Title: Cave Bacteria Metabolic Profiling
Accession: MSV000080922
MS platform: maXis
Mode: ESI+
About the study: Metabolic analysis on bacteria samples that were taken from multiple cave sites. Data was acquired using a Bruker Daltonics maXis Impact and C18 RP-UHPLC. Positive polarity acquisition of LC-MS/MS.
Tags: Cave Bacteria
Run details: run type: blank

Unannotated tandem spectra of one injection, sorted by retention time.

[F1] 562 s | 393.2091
M/Z,relative abundance
94.0153,0.091
120.0824,0.072
149.0217,0.190
165.0302,0.063
172.0990,0.085
176.0302,0.067
179.0523,0.090
179.0735,0.068
182.0357,0.074
197.1298,0.069
203.0258,0.067
215.9743,0.083
241.0633,0.064
269.9781,0.065
271.1093,0.071
283.0845,0.067
300.0667,0.064
307.1398,0.077
308.1328,0.071
309.1503,0.119
310.9915,0.070
311.1636,0.115
325.1438,0.088
327.1655,0.101
329.1760,0.119
347.1862,0.092
365.1953,0.072
393.2071,1.000

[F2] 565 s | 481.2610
M/Z,relative abundance
156.8855,0.029
172.0946,0.153
174.0603,0.031
186.1133,0.074
192.9491,0.034
198.9256,0.030
199.0742,0.031
204.9165,0.033
223.0393,0.035
240.1337,0.036
249.9096,0.040
252.1362,0.033
254.9723,0.030
300.1458,0.029
301.0866,0.032
329.8247,0.029
335.8263,0.030
345.1389,0.041
347.2249,0.032
356.0364,0.032
377.7983,0.039
380.2247,0.035
415.1840,0.039
420.2134,0.036
428.0200,0.038
436.4173,0.039
439.5039,0.031
481.2608,1.000

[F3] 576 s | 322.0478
M/Z,relative abundance
56.0457,0.060
91.9528,0.055
138.0280,0.092
153.9861,0.052
167.0125,0.123
186.0061,0.102
197.9754,0.082
198.9426,0.058
213.0152,0.058
213.9722,0.051
215.0347,0.180
215.9832,0.066
227.9853,0.117
229.9999,0.232
245.9966,0.236
246.9864,0.061
248.0106,0.270
260.0105,0.922
260.9922,0.072
261.0807,0.060
278.0212,0.919
290.0200,0.921
292.0262,0.054
307.9411,0.051
308.0302,1.000
309.0355,0.103
310.0319,0.104
322.0493,0.485

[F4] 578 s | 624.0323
M/Z,relative abundance
477.9883,0.043
540.0063,0.126
622.0286,1.000

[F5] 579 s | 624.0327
M/Z,relative abundance
393.9700,0.043
475.9929,0.051
477.9895,0.058
540.0049,0.141
558.0145,0.042
622.0291,1.000

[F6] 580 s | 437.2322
M/Z,relative abundance
110.0752,0.096
130.0870,0.093
144.0196,0.089
150.8717,0.101
154.9446,0.099
172.9555,0.118
174.0002,0.090
174.9033,0.095
184.0204,0.096
202.8957,0.118
206.9820,0.090
214.1322,0.106
219.0615,0.092
236.0424,0.090
240.0785,0.095
240.9602,0.098
247.0803,0.092
258.9875,0.099
305.8621,0.096
311.8603,0.090
320.0041,0.090
325.9125,0.109
352.1765,0.098
354.2910,0.095
357.1065,0.118
364.9777,0.098
376.9723,0.120
437.2347,1.000

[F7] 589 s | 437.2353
M/Z,relative abundance
98.0808,0.147
99.0538,0.121
129.9351,0.112
144.1031,0.155
151.1379,0.104
170.0866,0.104
172.0992,0.110
175.0926,0.106
187.1189,0.117
188.0002,0.108
191.0569,0.117
192.9519,0.108
226.1046,0.133
233.9519,0.137
240.1000,0.137
267.1440,0.106
269.9160,0.112
274.8073,0.119
301.3732,0.108
311.8286,0.129
322.0555,0.108
324.9765,0.121
327.2272,0.119
338.0523,0.123
349.2132,0.115
366.8826,0.115
417.1429,0.108
437.2351,1.000

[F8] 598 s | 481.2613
M/Z,relative abundance
172.0953,0.135
173.1019,0.072
183.0025,0.060
204.0894,0.062
226.9573,0.067
255.0842,0.056
260.9740,0.065
265.0688,0.065
267.2350,0.063
268.1424,0.060
270.8443,0.060
271.7643,0.073
275.0841,0.055
275.8792,0.078
281.9835,0.057
299.0965,0.056
300.8592,0.062
301.0454,0.056
310.9902,0.061
323.9918,0.061
325.8765,0.067
331.1655,0.061
342.2315,0.058
379.1869,0.065
398.1844,0.071
403.1700,0.061
419.1793,0.054
481.2590,1.000

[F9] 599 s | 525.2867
M/Z,relative abundance
140.8689,0.095
151.0772,0.085
175.1136,0.085
176.9174,0.082
206.9504,0.095
208.9742,0.098
214.0855,0.083
215.8896,0.085
237.1153,0.107
244.1021,0.083
309.0301,0.080
311.1653,0.097
345.0946,0.088
354.3206,0.089
357.0235,0.088
359.0207,0.080
364.1727,0.098
369.0711,0.080
371.8603,0.088
382.8806,0.083
397.0550,0.091
409.4807,0.082
432.7210,0.089
434.0038,0.119
463.2916,0.089
478.3049,0.091
490.1763,0.092
525.2860,1.000

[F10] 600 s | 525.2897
M/Z,relative abundance
142.0038,0.062
144.9897,0.083
162.9586,0.067
172.0961,0.098
209.0433,0.067
209.1324,0.070
227.0561,0.066
237.0145,0.073
251.9502,0.071
280.0883,0.071
288.9228,0.073
295.1903,0.082
297.2498,0.077
301.1317,0.073
308.1084,0.066
309.0373,0.080
309.0617,0.101
330.1643,0.073
343.1736,0.069
347.0251,0.064
370.9717,0.067
383.1454,0.082
389.2980,0.092
400.9380,0.083
407.2796,0.066
460.8221,0.069
467.0002,0.073
525.2875,1.000

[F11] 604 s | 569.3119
M/Z,relative abundance
172.0973,0.085
174.9769,0.089
186.9414,0.073
202.8645,0.083
209.0461,0.072
222.1142,0.081
223.9993,0.069
245.1219,0.094
247.9027,0.076
249.1248,0.073
254.9344,0.075
256.0655,0.071
295.1892,0.097
340.1717,0.069
341.0559,0.079
342.4118,0.088
342.6951,0.084
381.9401,0.079
384.8905,0.106
386.4168,0.075
429.1316,0.079
448.1013,0.073
448.3201,0.069
448.8042,0.077
454.6725,0.084
468.4791,0.100
491.0352,0.069
569.3116,1.000

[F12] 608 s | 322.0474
M/Z,relative abundance
128.8340,0.045
153.9790,0.071
167.0190,0.062
183.0067,0.089
185.0212,0.064
201.0173,0.083
215.0331,0.189
215.9823,0.050
216.0187,0.062
216.9726,0.040
217.9999,0.060
227.9853,0.208
229.9987,0.178
233.0681,0.043
237.1155,0.064
245.9948,0.181
248.0136,0.205
260.0111,0.663
260.9954,0.132
261.0053,0.056
278.0219,0.982
279.0255,0.117
289.9476,0.043
290.0201,0.712
303.1530,0.042
308.0327,1.000
309.0361,0.058
322.0476,0.556

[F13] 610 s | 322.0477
M/Z,relative abundance
137.8583,0.042
153.9805,0.046
167.0135,0.080
183.0051,0.054
186.0091,0.099
191.0404,0.040
197.9753,0.050
200.9765,0.044
204.0231,0.060
215.0326,0.142
215.9997,0.043
217.9933,0.042
227.9831,0.213
230.0005,0.177
230.9825,0.083
233.0468,0.042
245.9959,0.273
248.0092,0.108
260.0100,0.516
261.0121,0.109
278.0215,0.683
279.0265,0.092
290.0204,0.692
291.0186,0.069
308.0313,1.000
309.0351,0.137
322.0463,0.497

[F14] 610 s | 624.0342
M/Z,relative abundance
477.9887,0.049
540.0054,0.124
622.0287,1.000

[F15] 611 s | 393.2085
M/Z,relative abundance
126.9748,0.201
135.9627,0.172
149.0242,0.229
151.0378,0.164
189.0127,0.203
198.9678,0.161
207.9898,0.211
212.8542,0.169
213.1153,0.159
217.1211,0.154
219.0350,0.151
230.9939,0.164
245.1157,0.159
245.2246,0.146
245.9536,0.151
260.7563,0.172
267.1636,0.169
269.1263,0.185
299.9841,0.148
309.1544,0.227
321.2070,0.193
323.1368,0.148
325.1808,0.156
329.1466,0.161
329.2908,0.208
364.8560,0.151
378.1967,0.169
393.2090,1.000

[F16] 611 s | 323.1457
M/Z,relative abundance
108.0222,0.055
153.9809,0.111
155.9923,0.061
167.0122,0.068
186.0068,0.076
198.0098,0.061
200.9704,0.057
201.0172,0.063
215.0350,0.092
215.9820,0.104
216.0145,0.054
227.9874,0.177
230.0041,0.112
230.9867,0.057
231.0266,0.060
245.9948,0.229
246.9998,0.058
248.0123,0.200
251.1240,0.109
260.0119,0.716
260.9959,0.083
261.0222,0.073
278.0209,0.922
279.0227,0.100
290.0216,0.768
308.0326,1.000
309.0332,0.083
323.1447,0.553

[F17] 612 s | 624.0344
M/Z,relative abundance
477.9892,0.045
540.0052,0.126
558.0154,0.046
622.0290,1.000

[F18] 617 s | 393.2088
M/Z,relative abundance
136.9310,0.093
138.9645,0.125
142.9956,0.099
149.0218,0.180
155.0708,0.115
167.0824,0.085
167.9855,0.095
171.0394,0.091
174.9900,0.082
181.0849,0.089
189.0100,0.083
189.0974,0.092
191.0102,0.104
201.0396,0.082
229.0765,0.190
245.1126,0.083
249.0715,0.092
250.0166,0.086
257.0748,0.092
280.1981,0.082
287.8224,0.088
298.1141,0.088
303.2325,0.082
316.1681,0.092
349.1835,0.108
354.9609,0.086
355.2269,0.088
393.2066,1.000

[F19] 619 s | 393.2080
M/Z,relative abundance
119.9779,0.094
133.8916,0.075
149.0225,0.144
150.0233,0.087
153.0674,0.075
158.0780,0.078
163.0170,0.094
169.1185,0.091
172.0972,0.099
181.0893,0.090
184.9871,0.081
189.0046,0.075
196.0792,0.088
205.0676,0.088
216.9748,0.088
217.1036,0.075
239.0663,0.108
242.9825,0.088
245.0847,0.109
311.1201,0.076
313.1675,0.093
336.9606,0.099
338.1804,0.106
345.2142,0.078
346.2296,0.087
351.2068,0.079
365.1980,0.078
393.2075,1.000

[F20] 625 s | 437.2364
M/Z,relative abundance
156.0427,0.078
175.0638,0.080
182.8681,0.093
203.0996,0.092
212.0864,0.078
232.1131,0.078
243.0258,0.074
249.1123,0.093
251.1432,0.074
251.2283,0.118
252.1239,0.110
256.0719,0.102
269.1134,0.093
273.9644,0.080
289.1774,0.092
293.2027,0.089
302.7206,0.084
310.1636,0.083
335.1567,0.080
345.2353,0.076
346.1629,0.076
352.8931,0.086
357.0051,0.077
376.2124,0.074
426.2210,0.077
435.1603,0.084
435.2549,0.078
437.2348,1.000

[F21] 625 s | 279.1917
M/Z,relative abundance
93.0311,0.085
105.0697,0.088
121.0266,0.116
136.9380,0.114
140.9989,0.094
142.9885,0.085
149.0215,1.000
151.0891,0.095
163.0220,0.090
168.9634,0.097
176.0066,0.092
196.0566,0.244
196.0847,0.078
197.0678,0.085
199.0604,0.088
206.8848,0.083
207.2023,0.088
208.8853,0.085
211.1293,0.076
217.0421,0.078
225.1731,0.073
235.1758,0.101
235.2033,0.078
254.0529,0.083
256.0560,0.076
259.1091,0.095
263.1597,0.088
277.1222,0.106

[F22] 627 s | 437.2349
M/Z,relative abundance
132.9935,0.061
135.0002,0.073
135.1527,0.079
151.1086,0.062
155.0436,0.068
163.0703,0.096
177.0022,0.063
192.0253,0.078
199.0604,0.078
200.9918,0.061
203.0344,0.065
216.0709,0.074
218.0535,0.078
252.1238,0.067
298.0044,0.063
299.1997,0.072
300.9076,0.062
305.1151,0.062
315.1913,0.094
341.1844,0.075
343.8553,0.069
349.0722,0.100
350.2728,0.061
351.1682,0.070
376.1352,0.072
392.1901,0.063
435.3137,0.073
437.2336,1.000

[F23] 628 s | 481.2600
M/Z,relative abundance
142.1246,0.090
168.0474,0.076
172.0966,0.067
177.0551,0.065
183.9881,0.074
207.9756,0.086
226.9724,0.070
233.0196,0.067
240.0847,0.074
251.0992,0.075
259.0740,0.123
260.1341,0.092
272.0891,0.071
276.2394,0.081
278.1855,0.080
298.1692,0.076
301.1560,0.065
301.2043,0.069
303.2604,0.088
315.1794,0.086
319.1975,0.075
330.2873,0.079
333.6701,0.097
349.0612,0.076
435.2766,0.075
461.4200,0.065
479.2591,0.066
481.2610,1.000

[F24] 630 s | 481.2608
M/Z,relative abundance
65.9295,0.051
120.9969,0.046
140.0645,0.047
159.0016,0.047
172.0947,0.130
179.1375,0.044
186.1172,0.057
192.9934,0.050
199.1053,0.046
201.0566,0.053
205.0448,0.051
208.1017,0.046
209.0577,0.050
210.0822,0.052
241.0219,0.045
244.1520,0.046
247.0866,0.057
254.0972,0.047
257.1514,0.052
267.0630,0.057
284.1651,0.048
309.2827,0.058
319.2152,0.052
339.1241,0.046
373.9872,0.056
401.3324,0.053
441.3399,0.046
481.2607,1.000

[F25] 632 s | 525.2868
M/Z,relative abundance
130.0847,0.065
158.0805,0.054
164.9209,0.050
173.0993,0.048
174.1129,0.057
178.1518,0.057
184.1229,0.058
184.8859,0.068
186.1108,0.058
187.1128,0.068
227.0113,0.056
248.7611,0.070
249.1079,0.107
254.0958,0.051
271.1291,0.048
274.0730,0.049
277.1751,0.050
293.2503,0.056
301.1393,0.068
303.0389,0.058
327.2362,0.050
434.8536,0.049
437.1115,0.053
457.0706,0.058
457.7891,0.053
523.2639,0.075
523.5936,0.051
525.2875,1.000

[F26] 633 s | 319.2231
M/Z,relative abundance
126.0285,0.068
149.0582,0.064
153.9800,0.089
160.1189,0.075
167.0091,0.064
172.1331,0.080
183.0114,0.087
185.0979,0.125
186.0060,0.072
186.0701,0.070
201.0161,0.080
215.0335,0.284
215.9828,0.120
216.0125,0.074
227.9839,0.181
230.0003,0.082
230.9821,0.087
231.0222,0.100
245.9952,0.376
248.0108,0.275
260.0109,0.950
260.9959,0.111
269.2863,0.069
278.0226,0.893
278.0826,0.078
290.0209,1.000
290.0805,0.071
308.0338,0.979

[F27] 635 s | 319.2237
M/Z,relative abundance
68.9659,0.062
84.8686,0.079
90.0698,0.062
153.9807,0.135
177.1424,0.067
183.0091,0.083
186.0080,0.127
191.1422,0.060
197.9706,0.060
201.0156,0.077
213.0138,0.077
215.0354,0.077
215.0961,0.071
215.9834,0.158
216.0193,0.146
227.9856,0.288
229.9981,0.107
230.9881,0.065
241.1516,0.063
245.9948,0.623
248.0101,0.167
260.0102,0.785
260.9968,0.123
278.0206,0.877
290.0227,0.761
290.0729,0.070
308.0327,1.000
319.2224,0.076

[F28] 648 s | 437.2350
M/Z,relative abundance
136.0763,0.083
148.0503,0.072
153.0919,0.075
164.9158,0.072
169.0823,0.072
183.1209,0.080
184.8893,0.149
187.0828,0.078
197.9681,0.083
203.0401,0.087
216.0884,0.072
232.9831,0.091
237.0818,0.087
250.1016,0.071
261.2284,0.091
295.2006,0.107
305.1742,0.081
309.1282,0.071
317.1335,0.084
327.2237,0.143
346.7919,0.080
378.1813,0.071
383.2933,0.075
389.3068,0.078
393.2419,0.092
419.3789,0.081
435.4589,0.077
437.2358,1.000

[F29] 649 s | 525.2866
M/Z,relative abundance
95.0590,0.067
95.0842,0.076
173.0967,0.073
184.8890,0.181
186.1107,0.064
187.0312,0.066
227.7666,0.079
233.1560,0.066
239.1092,0.071
242.9018,0.076
254.1003,0.102
302.9523,0.061
307.9968,0.066
315.1898,0.068
330.2438,0.063
330.9884,0.069
378.1232,0.061
416.8466,0.074
464.2636,0.063
465.2021,0.085
477.3145,0.076
506.5551,0.066
506.9444,0.079
507.1682,0.062
522.5948,0.189
523.2254,0.085
523.5938,0.096
525.2876,1.000

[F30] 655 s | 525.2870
M/Z,relative abundance
139.0349,0.058
165.1610,0.062
173.0984,0.067
182.0332,0.062
184.8882,0.178
187.1482,0.060
199.0969,0.076
202.8958,0.070
226.1048,0.059
239.1862,0.066
243.1096,0.070
301.1388,0.107
320.0398,0.056
343.2291,0.071
355.2104,0.059
358.9082,0.070
371.2706,0.070
376.0005,0.065
387.2850,0.060
401.0777,0.060
405.4606,0.082
411.2731,0.060
430.2565,0.068
462.6591,0.066
481.3927,0.068
492.4240,0.070
522.6051,0.064
525.2867,1.000

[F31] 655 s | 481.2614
M/Z,relative abundance
107.9624,0.079
116.0543,0.067
143.0647,0.084
145.0928,0.086
148.9830,0.065
158.9640,0.078
172.0952,0.139
184.8925,0.138
186.1105,0.064
215.1020,0.070
227.9107,0.075
229.1909,0.065
240.0817,0.080
241.0312,0.080
245.1114,0.076
251.1181,0.080
299.9568,0.083
327.8426,0.086
331.1224,0.075
340.1536,0.065
343.2245,0.096
362.2336,0.070
376.2280,0.086
405.3763,0.088
433.2676,0.087
433.3296,0.079
461.4315,0.102
481.2617,1.000

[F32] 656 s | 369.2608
M/Z,relative abundance
96.0890,0.133
100.9682,0.062
133.1039,0.074
147.0771,0.074
148.1133,0.087
151.0770,0.061
159.0919,0.069
161.1317,0.075
176.9891,0.073
177.1637,0.061
184.8892,0.101
186.1054,0.062
187.1047,0.079
187.1509,0.073
203.0261,0.065
208.0187,0.063
227.1102,0.070
241.0405,0.091
252.8789,0.066
274.1324,0.075
284.1350,0.063
323.2662,0.060
325.1488,0.073
325.2850,0.073
329.1649,0.093
349.3287,0.071
367.2599,0.066
369.2615,1.000

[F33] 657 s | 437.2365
M/Z,relative abundance
134.9957,0.070
148.9855,0.060
158.9741,0.064
162.1477,0.079
172.0914,0.060
184.8911,0.058
211.8897,0.060
216.2551,0.059
220.0602,0.061
241.1239,0.081
256.2630,0.068
294.1942,0.060
305.1153,0.066
305.2889,0.083
363.1535,0.066
375.2994,0.059
389.1180,0.085
390.2245,0.058
391.2147,0.060
391.3484,0.076
403.7973,0.063
406.4660,0.061
417.3341,0.063
419.3547,0.070
435.2198,0.100
435.2954,0.075
435.4011,0.066
437.2329,1.000

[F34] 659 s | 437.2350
M/Z,relative abundance
111.0409,0.058
130.0848,0.067
137.1358,0.063
143.0243,0.067
145.9032,0.062
165.0946,0.067
167.1494,0.053
170.9615,0.061
184.8914,0.051
186.8927,0.060
218.9205,0.064
235.1272,0.057
245.0661,0.049
251.9662,0.052
253.0749,0.079
254.9695,0.052
263.1598,0.052
271.1162,0.053
292.1792,0.061
301.1423,0.070
304.9695,0.060
307.1743,0.054
360.3671,0.087
361.2998,0.053
395.7927,0.070
435.2121,0.059
435.2705,0.063
437.2345,1.000

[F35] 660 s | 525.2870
M/Z,relative abundance
109.1014,0.058
125.1315,0.089
138.1387,0.065
158.9615,0.073
163.9091,0.060
179.1483,0.067
182.0761,0.058
184.8846,0.224
190.1049,0.063
237.2320,0.068
242.1745,0.086
248.9086,0.063
249.1595,0.058
252.8731,0.233
255.0647,0.082
259.0773,0.082
303.1221,0.062
335.2880,0.079
343.1568,0.073
346.7773,0.080
382.3290,0.065
403.8093,0.068
407.4846,0.068
449.3649,0.075
478.8231,0.079
510.4148,0.065
523.2728,0.123
525.2877,1.000

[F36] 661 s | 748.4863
M/Z,relative abundance
120.9636,0.211
164.0086,0.274
182.0118,0.126
184.8878,0.129
198.9747,0.329
265.2494,0.135
278.0662,0.129
301.2098,0.126
324.8980,0.124
417.2245,0.129
427.2214,0.142
450.2207,0.183
480.2421,0.166
488.1239,0.131
492.2486,0.312
498.2538,0.131
535.4778,0.133
545.1764,0.150
546.3187,0.139
563.5035,0.235
564.5035,0.185
578.1972,0.146
589.5165,0.159
603.4803,0.133
611.4988,0.519
705.4534,0.139
709.4739,0.303
748.4875,1.000

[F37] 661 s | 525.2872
M/Z,relative abundance
50.0751,0.069
109.0973,0.064
115.1205,0.054
117.0652,0.044
123.1118,0.046
163.1491,0.047
184.8872,0.070
198.0046,0.068
198.9932,0.051
215.0817,0.059
240.0899,0.049
252.8794,0.094
285.2318,0.053
299.1346,0.086
309.1389,0.048
318.8639,0.052
320.8654,0.047
346.7908,0.053
357.1931,0.048
371.7957,0.065
388.9102,0.063
392.2258,0.045
506.0770,0.051
521.6675,0.051
522.5947,0.141
523.2441,0.062
523.5961,0.080
525.2856,1.000

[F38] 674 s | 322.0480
M/Z,relative abundance
152.9950,0.064
153.9821,0.072
167.0102,0.097
183.0093,0.068
186.0070,0.080
201.0174,0.051
213.9706,0.048
215.0329,0.178
215.9832,0.052
216.0167,0.068
227.9858,0.195
228.9874,0.048
230.0018,0.164
230.9866,0.071
233.0416,0.084
245.9940,0.430
246.0350,0.057
248.0098,0.128
260.0107,0.769
260.9984,0.082
278.0218,1.000
279.0246,0.092
290.0210,0.611
290.0805,0.052
291.0238,0.060
308.0323,0.980
309.0340,0.121
322.0480,0.411

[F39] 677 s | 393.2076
M/Z,relative abundance
98.1045,0.075
110.9843,0.067
124.0353,0.070
130.9932,0.068
142.9969,0.119
149.0252,0.096
150.0208,0.069
172.0939,0.093
173.0104,0.132
177.0101,0.070
181.0479,0.073
184.9851,0.067
185.0097,0.096
189.0040,0.071
193.1923,0.069
199.0021,0.076
208.1246,0.070
209.0577,0.076
211.1408,0.080
238.1205,0.070
248.9900,0.071
256.2023,0.073
259.1272,0.069
269.0481,0.086
306.1472,0.088
313.1653,0.077
328.1844,0.069
393.2079,1.000

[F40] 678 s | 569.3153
M/Z,relative abundance
132.9892,0.077
162.9129,0.075
202.8563,0.084
204.0696,0.078
246.9147,0.078
247.1397,0.081
260.8848,0.083
284.3024,0.083
288.9431,0.086
321.9735,0.088
331.0282,0.075
336.7452,0.091
337.1831,0.075
346.7882,0.081
347.8180,0.081
375.8654,0.088
385.7880,0.078
402.6993,0.073
409.2799,0.091
420.2953,0.092
421.0903,0.084
447.4620,0.075
450.8532,0.080
457.3162,0.077
458.2315,0.073
542.0985,0.080
563.7056,0.084
569.3134,1.000

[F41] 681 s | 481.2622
M/Z,relative abundance
140.0658,0.086
152.0510,0.086
166.9361,0.088
172.0340,0.080
172.0933,0.176
176.9970,0.140
184.8840,0.091
184.9196,0.072
186.8818,0.083
190.1350,0.080
235.2125,0.073
240.8585,0.091
242.8510,0.086
243.8788,0.093
244.8483,0.073
254.1005,0.076
255.1123,0.073
282.8531,0.078
320.1074,0.099
325.0377,0.106
358.2570,0.075
380.0586,0.086
388.2558,0.073
413.4529,0.075
421.3027,0.086
431.1146,0.085
467.2154,0.081
481.2616,1.000

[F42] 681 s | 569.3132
M/Z,relative abundance
117.9659,0.080
120.9991,0.064
158.9715,0.084
175.0296,0.071
193.0515,0.085
197.1161,0.070
224.1721,0.080
231.0998,0.073
240.0971,0.101
250.1677,0.094
255.0171,0.066
297.1370,0.071
299.1861,0.076
299.8329,0.074
339.2817,0.076
342.7984,0.068
360.3935,0.073
381.7229,0.085
398.2404,0.073
431.2095,0.076
454.1178,0.068
460.7158,0.071
476.7548,0.073
481.2271,0.066
481.3361,0.077
515.8090,0.080
567.2911,0.091
569.3126,1.000

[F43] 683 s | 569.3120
M/Z,relative abundance
148.9855,0.101
168.0500,0.106
172.0940,0.146
184.8933,0.081
186.1054,0.073
191.0268,0.071
199.0044,0.086
226.9514,0.073
228.0878,0.084
242.8493,0.069
243.9378,0.081
246.9367,0.080
254.1008,0.067
254.9567,0.069
262.8986,0.090
277.8408,0.070
310.8362,0.073
325.0161,0.069
327.2310,0.067
330.9343,0.069
351.1925,0.083
415.1845,0.074
458.7935,0.097
489.1300,0.077
522.6439,0.093
566.6027,0.074
567.3199,0.089
569.3148,1.000

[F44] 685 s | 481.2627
M/Z,relative abundance
123.1139,0.045
171.9897,0.042
172.0926,0.048
184.8864,0.051
193.9086,0.040
199.0324,0.049
226.1077,0.054
226.9095,0.043
226.9484,0.040
234.9290,0.045
239.8845,0.049
241.8744,0.062
248.8928,0.039
250.1582,0.044
252.8662,0.051
254.0942,0.051
255.0868,0.051
261.0100,0.040
279.8981,0.047
287.8124,0.042
318.8247,0.050
336.8985,0.052
339.0436,0.051
406.9068,0.046
410.8257,0.045
478.2228,0.045
479.3406,0.050
481.2618,1.000

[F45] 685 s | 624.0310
M/Z,relative abundance
477.9867,0.066
540.0046,0.158
622.0290,1.000

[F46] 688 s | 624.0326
M/Z,relative abundance
477.9886,0.057
540.0060,0.135
558.0153,0.045
622.0287,1.000

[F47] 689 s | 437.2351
M/Z,relative abundance
98.9747,0.082
102.0577,0.083
135.1204,0.088
143.0028,0.092
172.0979,0.088
172.9973,0.082
173.0049,0.079
202.8958,0.093
205.0168,0.081
209.0233,0.096
217.9128,0.082
235.9093,0.089
252.8567,0.082
255.0795,0.077
258.8277,0.078
263.2791,0.081
272.8273,0.083
297.0410,0.086
301.9672,0.081
303.7834,0.088
305.9387,0.099
324.1745,0.086
331.8172,0.085
351.1924,0.097
390.0438,0.120
391.8911,0.100
435.2164,0.142
437.2349,1.000

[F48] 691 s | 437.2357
M/Z,relative abundance
131.9712,0.164
155.0376,0.089
171.9767,0.090
172.8589,0.091
190.9911,0.089
191.0378,0.100
197.0045,0.094
205.0904,0.100
205.8654,0.087
210.8608,0.087
214.9271,0.096
227.0563,0.091
240.8801,0.089
246.8586,0.108
248.0187,0.102
284.9598,0.105
301.7911,0.109
304.8029,0.096
315.1582,0.097
331.1801,0.087
349.1889,0.103
351.8111,0.089
352.1841,0.089
367.2086,0.133
383.8349,0.106
418.8582,0.096
423.3656,0.089
437.2344,1.000

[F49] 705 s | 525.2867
M/Z,relative abundance
53.0162,0.104
110.9801,0.096
136.0555,0.078
151.0989,0.079
153.0624,0.082
211.0628,0.072
222.1497,0.088
242.9328,0.081
244.0867,0.085
305.2227,0.089
308.8696,0.072
310.9167,0.076
314.9076,0.078
331.2138,0.144
366.8179,0.076
374.3947,0.077
376.0042,0.077
386.7569,0.106
392.4657,0.077
436.2598,0.089
436.8953,0.085
441.1315,0.148
446.0418,0.083
459.1406,0.140
460.1331,0.099
493.1429,0.077
522.2695,0.073
525.2865,1.000

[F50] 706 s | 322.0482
M/Z,relative abundance
127.0129,0.066
140.0022,0.047
167.0117,0.056
186.0083,0.225
197.9680,0.069
199.9841,0.071
201.0177,0.074
213.9693,0.054
215.0350,0.131
220.0158,0.052
227.9838,0.141
230.0011,0.075
230.9814,0.059
233.0447,0.057
245.9939,0.341
246.9960,0.099
248.0132,0.224
260.0115,1.000
260.9976,0.083
273.1918,0.053
274.8507,0.051
278.0208,0.898
279.0204,0.054
290.0216,0.678
308.0324,0.833
308.0911,0.049
309.0327,0.094
322.0476,0.466

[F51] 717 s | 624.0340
M/Z,relative abundance
477.9885,0.051
540.0052,0.152
558.0159,0.050
622.0294,1.000
